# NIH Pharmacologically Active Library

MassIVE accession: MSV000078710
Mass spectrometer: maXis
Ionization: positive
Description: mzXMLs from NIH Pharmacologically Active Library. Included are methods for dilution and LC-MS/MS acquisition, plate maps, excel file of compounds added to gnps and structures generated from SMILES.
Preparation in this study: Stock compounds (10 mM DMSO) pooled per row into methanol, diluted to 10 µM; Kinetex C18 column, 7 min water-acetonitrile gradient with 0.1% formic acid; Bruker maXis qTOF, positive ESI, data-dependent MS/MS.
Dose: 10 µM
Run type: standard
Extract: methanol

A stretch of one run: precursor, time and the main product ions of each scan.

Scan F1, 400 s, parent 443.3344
>50%: 443.334. 4-15%: 121.100; 161.096; 162.955; 185.012; 185.890; 191.247; 193.179; 207.035; 245.086; 325.238; 335.191; 350.983; 363.836.

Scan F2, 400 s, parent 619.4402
>50%: 619.433. 15-50%: 108.143; 180.086; 184.217; 263.172; 301.143; 310.197; 325.209; 333.237; 376.886; 427.185; 502.457; 511.140; 557.316.

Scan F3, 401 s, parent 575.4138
>50%: 575.409. 4-15%: 117.093; 137.039; 165.071; 202.943; 204.013; 211.150; 219.134; 271.985; 312.304; 340.929; 379.778; 469.273; 565.304.

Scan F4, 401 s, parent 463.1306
>50%: 225.044; 299.063. 15-50%: 207.033; 223.065; 224.068; 226.043; 265.026; 268.983; 281.050; 283.027; 301.065. 4-15%: 208.027; 209.022; 300.061.

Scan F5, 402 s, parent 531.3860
>50%: 531.383. 4-15%: 97.098; 117.104; 132.987; 147.035; 176.940; 183.006; 221.189; 240.923; 284.242; 363.161; 515.528; 516.169; 529.449.

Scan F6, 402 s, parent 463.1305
>50%: 225.043. 15-50%: 207.030; 223.063; 226.044; 227.044; 281.054; 283.030; 299.060; 300.059. 4-15%: 208.031; 209.015; 224.064; 284.034; 285.006.

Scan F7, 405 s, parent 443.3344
>50%: 443.334. 4-15%: 102.094; 115.905; 140.007; 155.053; 161.136; 173.025; 190.997; 194.073; 199.141; 266.183; 339.219; 365.220; 385.270.

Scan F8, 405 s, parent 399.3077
>50%: 399.310. 15-50%: 114.091; 217.024; 230.189; 231.029. 4-15%: 123.084; 127.884; 174.103; 191.964; 199.096; 207.029; 265.038; 267.162; 339.138.

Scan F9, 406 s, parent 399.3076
>50%: 399.309. 4-15%: 144.986; 145.094; 158.059; 174.011; 190.071; 192.035; 207.023; 234.132; 266.138; 300.232; 357.306; 395.744; 396.049.

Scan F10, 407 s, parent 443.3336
>50%: 114.875; 186.091; 204.053; 216.101; 443.334. 15-50%: 125.137; 142.932; 153.025; 217.220; 254.098; 310.110; 373.182; 424.372; 441.353.

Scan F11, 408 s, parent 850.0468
>50%: 807.999. 15-50%: 256.983; 391.937; 451.953; 479.996; 583.983; 675.976; 676.016; 809.003. 4-15%: 177.993; 242.746; 285.865; 563.959; 693.979.

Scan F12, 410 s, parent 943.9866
>50%: 126.157; 133.982; 229.938; 302.138; 321.937; 327.208; 344.252; 349.389; 413.300; 635.240; 715.794; 882.102; 939.617; 943.973.

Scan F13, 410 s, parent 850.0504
>50%: 808.007; 808.999. 15-50%: 250.916; 276.964; 386.220; 431.945; 453.027; 497.294; 563.959; 658.745; 676.985; 706.929; 743.388; 846.531.

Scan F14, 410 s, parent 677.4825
>50%: 677.477. 4-15%: 107.970; 224.884; 317.687; 359.767; 370.192; 387.183; 391.215; 419.286; 449.231; 481.267; 569.310; 594.219; 595.286.

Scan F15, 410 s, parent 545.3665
>50%: 545.362. 15-50%: 140.957; 147.124; 154.083; 221.089; 227.197; 232.259; 255.989; 262.168; 268.970; 386.032; 466.182; 509.328; 543.495.

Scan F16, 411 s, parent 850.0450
>50%: 808.002. 15-50%: 247.003; 257.031; 543.940; 563.965; 564.958; 675.962. 4-15%: 252.868; 277.172; 405.873; 407.133; 434.912; 695.993; 848.486.

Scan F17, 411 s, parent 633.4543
>50%: 633.457. 4-15%: 226.951; 265.187; 269.084; 277.212; 322.216; 358.074; 365.022; 430.886; 488.382; 495.175; 600.450; 606.282; 630.739.

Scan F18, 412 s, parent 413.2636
>50%: 191.112; 193.996; 368.295. 15-50%: 115.899; 134.105; 148.072; 169.050; 188.133; 192.108; 222.820; 232.211; 269.156; 341.241; 352.256.

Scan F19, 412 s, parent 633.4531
>50%: 633.455. 15-50%: 172.118; 191.107; 278.194; 360.318. 4-15%: 148.104; 209.113; 210.861; 245.102; 293.163; 303.156; 372.117; 521.292; 631.404.

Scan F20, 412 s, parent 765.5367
>50%: 765.533. 15-50%: 213.011; 226.942; 278.174; 294.924; 332.787; 377.856; 398.155; 415.026; 450.185; 570.702; 716.823. 4-15%: 305.918; 499.276.

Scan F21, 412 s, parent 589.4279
>50%: 589.423. 4-15%: 255.066; 301.143; 301.207; 309.209; 315.152; 350.201; 367.246; 428.811; 504.019; 513.284; 549.352; 559.183; 574.050.

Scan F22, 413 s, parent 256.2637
>50%: 256.261. 15-50%: 74.971; 105.067; 120.969; 128.910; 130.950; 161.910; 172.115; 172.175; 173.127; 173.182; 180.926; 184.117; 198.134.

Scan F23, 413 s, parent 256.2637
>50%: 256.263. 15-50%: 102.093; 114.091; 141.063; 156.078; 171.031; 171.104; 172.102; 181.081; 185.115; 186.181; 195.103; 200.095; 212.103.

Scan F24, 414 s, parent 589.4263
>50%: 589.430. 4-15%: 107.970; 126.128; 163.072; 214.976; 227.104; 247.210; 256.256; 301.869; 325.328; 333.157; 435.497; 471.383; 579.676.

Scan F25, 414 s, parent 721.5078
>50%: 721.505. 4-15%: 133.980; 135.000; 140.072; 142.937; 205.040; 233.188; 265.959; 295.208; 351.741; 387.120; 434.260; 640.745; 714.533.

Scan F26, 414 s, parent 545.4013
>50%: 545.402. 15-50%: 93.073; 168.182; 240.978; 256.253; 290.897; 344.836; 350.184; 382.042; 401.203; 442.453; 451.944; 509.499; 522.333.

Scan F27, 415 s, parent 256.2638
>50%: 256.261. 15-50%: 96.081; 102.094; 111.117; 156.076; 168.092; 169.053; 170.201; 172.123; 173.114; 182.165; 184.111; 240.151; 246.063.

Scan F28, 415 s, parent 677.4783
>50%: 677.479. 4-15%: 135.007; 151.149; 273.174; 278.895; 297.122; 311.309; 322.144; 436.245; 441.403; 500.821; 590.310; 635.532; 675.480.

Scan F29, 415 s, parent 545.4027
>50%: 545.402. 15-50%: 147.122; 411.239; 514.308; 536.696. 4-15%: 124.952; 171.083; 190.777; 220.164; 303.025; 308.122; 334.172; 349.185; 478.981.

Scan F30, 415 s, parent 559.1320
>50%: 559.133. 15-50%: 130.024; 133.102; 159.810; 223.067; 228.050; 278.254; 294.890; 295.153; 302.083; 302.141; 330.931; 332.181; 367.964.

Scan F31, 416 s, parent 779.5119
>50%: 779.511. 15-50%: 130.975; 214.110; 255.941; 330.902; 402.855; 446.208; 454.817; 497.797; 693.992; 755.490; 775.285; 777.538. 4-15%: 328.022.

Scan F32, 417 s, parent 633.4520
>50%: 633.454. 4-15%: 112.990; 213.116; 223.064; 225.051; 301.145; 305.226; 311.004; 366.815; 369.228; 391.204; 518.048; 539.369; 563.612.

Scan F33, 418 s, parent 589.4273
>50%: 589.427. 4-15%: 194.970; 300.156; 319.826; 322.133; 333.266; 340.929; 369.018; 435.107; 457.363; 459.281; 547.437; 586.491; 587.402.

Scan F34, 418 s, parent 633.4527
>50%: 633.450. 15-50%: 150.089; 162.899; 176.998; 301.133; 349.177; 420.216. 4-15%: 95.048; 230.029; 255.913; 344.710; 353.275; 416.255; 584.882.

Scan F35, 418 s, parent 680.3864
>50%: 680.387. 15-50%: 244.121; 271.154; 356.110; 440.171; 494.180; 652.376; 653.357; 677.480. 4-15%: 164.073; 203.081; 241.164; 254.803; 406.185.

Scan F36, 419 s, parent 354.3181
>50%: 99.064; 111.059. 15-50%: 100.061; 109.041; 109.102; 132.105; 136.073; 140.068; 203.100; 208.127; 213.162; 267.174; 281.196; 308.143.

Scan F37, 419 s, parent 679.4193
>50%: 679.425. 15-50%: 64.883; 183.084; 190.044; 440.175; 653.394; 677.402; 677.440; 677.476. 4-15%: 261.145; 336.260; 371.285; 417.239; 619.398.

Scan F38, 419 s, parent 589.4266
>50%: 589.423. 4-15%: 134.105; 151.189; 186.880; 192.935; 263.068; 287.175; 333.913; 342.216; 452.422; 547.246; 555.382; 586.395; 587.410.

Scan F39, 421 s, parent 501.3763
>50%: 501.375. 4-15%: 159.101; 179.184; 184.886; 185.096; 233.191; 338.779; 343.223; 373.240; 389.238; 407.213; 409.228; 481.157; 499.783.

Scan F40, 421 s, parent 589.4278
>50%: 589.434. 15-50%: 107.966; 127.938; 156.945; 177.157; 190.978; 319.841; 403.163; 437.219; 501.351; 542.201; 585.913; 587.412; 587.555.

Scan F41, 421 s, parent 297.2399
>50%: 129.073; 129.891; 140.986; 148.902; 158.099; 171.105; 186.097; 197.071; 198.127; 208.892; 210.125; 212.155; 212.874; 240.139.

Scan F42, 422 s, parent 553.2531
>50%: 553.251. 15-50%: 51.898; 115.965; 117.091; 207.030; 209.030; 223.068; 225.043; 226.036; 267.002; 281.051; 286.030; 299.056; 359.042.

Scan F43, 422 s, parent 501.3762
>50%: 501.376. 4-15%: 46.066; 100.941; 129.986; 133.097; 139.005; 157.019; 158.998; 195.101; 223.100; 321.862; 331.195; 334.812; 499.263.

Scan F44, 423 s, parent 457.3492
>50%: 457.347. 4-15%: 76.093; 108.081; 150.971; 177.168; 181.049; 185.893; 237.150; 253.169; 319.179; 331.148; 397.202; 423.171; 440.232.

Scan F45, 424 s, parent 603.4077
>50%: 107.972; 117.089; 123.119; 250.929; 267.139; 292.165; 319.232; 346.794; 357.287; 401.199; 509.328; 510.357; 588.343; 601.486.

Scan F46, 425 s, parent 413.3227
>50%: 413.319. 15-50%: 191.116. 4-15%: 63.026; 123.042; 151.113; 175.150; 213.163; 220.172; 234.147; 238.101; 246.187; 323.811; 366.396; 388.241.

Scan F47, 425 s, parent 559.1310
>50%: 559.128. 15-50%: 164.157; 172.047; 179.150; 181.124; 225.042; 269.878; 272.905; 278.988; 287.006; 301.063; 361.343; 379.200; 422.163.

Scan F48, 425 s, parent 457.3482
>50%: 457.349. 15-50%: 437.206. 4-15%: 93.073; 105.069; 150.089; 162.971; 163.151; 189.013; 192.112; 258.006; 273.207; 351.144; 387.269; 417.267.

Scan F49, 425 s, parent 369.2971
>50%: 283.266; 369.296. 15-50%: 83.999; 147.124; 173.062; 185.112; 229.091; 247.034; 257.990; 288.820; 324.327; 337.132; 351.189; 356.193.

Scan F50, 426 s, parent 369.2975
>50%: 369.296. 15-50%: 105.071; 116.968; 147.922; 149.004; 149.044; 172.124; 173.121; 185.123; 207.204; 232.120; 268.103; 283.017; 337.220.

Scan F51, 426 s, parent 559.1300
>50%: 200.095; 227.040; 288.013; 301.050; 314.270; 559.124. 15-50%: 122.097; 177.133; 228.051; 281.193; 284.010; 285.021; 322.827; 488.537.

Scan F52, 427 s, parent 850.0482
>50%: 807.995. 15-50%: 675.980; 808.955; 809.006. 4-15%: 180.977; 232.141; 248.909; 277.126; 340.937; 440.792; 451.940; 478.310; 500.215; 796.409.

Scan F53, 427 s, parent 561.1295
>50%: 559.128; 559.382. 15-50%: 112.084; 172.860; 195.001; 198.084; 247.263; 255.190; 256.964; 273.181; 289.291; 400.295; 429.100; 558.097.

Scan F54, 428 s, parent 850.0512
>50%: 807.995. 15-50%: 139.915; 240.966; 316.171; 320.927; 564.954; 635.974; 698.657; 791.995; 807.631; 809.006; 846.556. 4-15%: 357.144; 655.982.

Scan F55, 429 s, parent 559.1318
>50%: 225.042; 559.125. 15-50%: 151.113; 179.086; 211.078; 216.959; 217.162; 225.234; 270.995; 302.054; 322.155; 400.227; 471.047; 557.316.

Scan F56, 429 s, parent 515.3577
>50%: 515.356. 15-50%: 130.954; 158.966; 171.085; 195.123; 196.943; 211.026; 227.885; 251.137; 310.972; 326.953; 350.272; 359.284; 469.286.

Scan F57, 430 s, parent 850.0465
>50%: 807.998. 15-50%: 224.058; 231.135; 281.050; 282.018; 284.024; 285.118; 373.082; 396.287; 438.772; 500.981; 524.464; 675.747; 676.972.

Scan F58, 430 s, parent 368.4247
>50%: 368.423. 15-50%: 102.948; 151.027; 201.166; 212.149; 225.051; 260.197. 4-15%: 98.103; 159.114; 164.994; 174.950; 201.126; 254.120; 328.094.

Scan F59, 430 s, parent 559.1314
>50%: 559.127. 15-50%: 74.059; 117.091; 135.000; 149.045; 188.090; 223.061; 282.058; 283.035; 286.993; 287.016; 302.052; 341.267; 341.414.

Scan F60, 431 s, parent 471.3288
>50%: 471.326. 15-50%: 131.075; 146.026; 158.049; 165.094; 184.885; 187.991; 213.939; 244.896; 250.724; 350.965; 362.157; 436.308; 468.816.
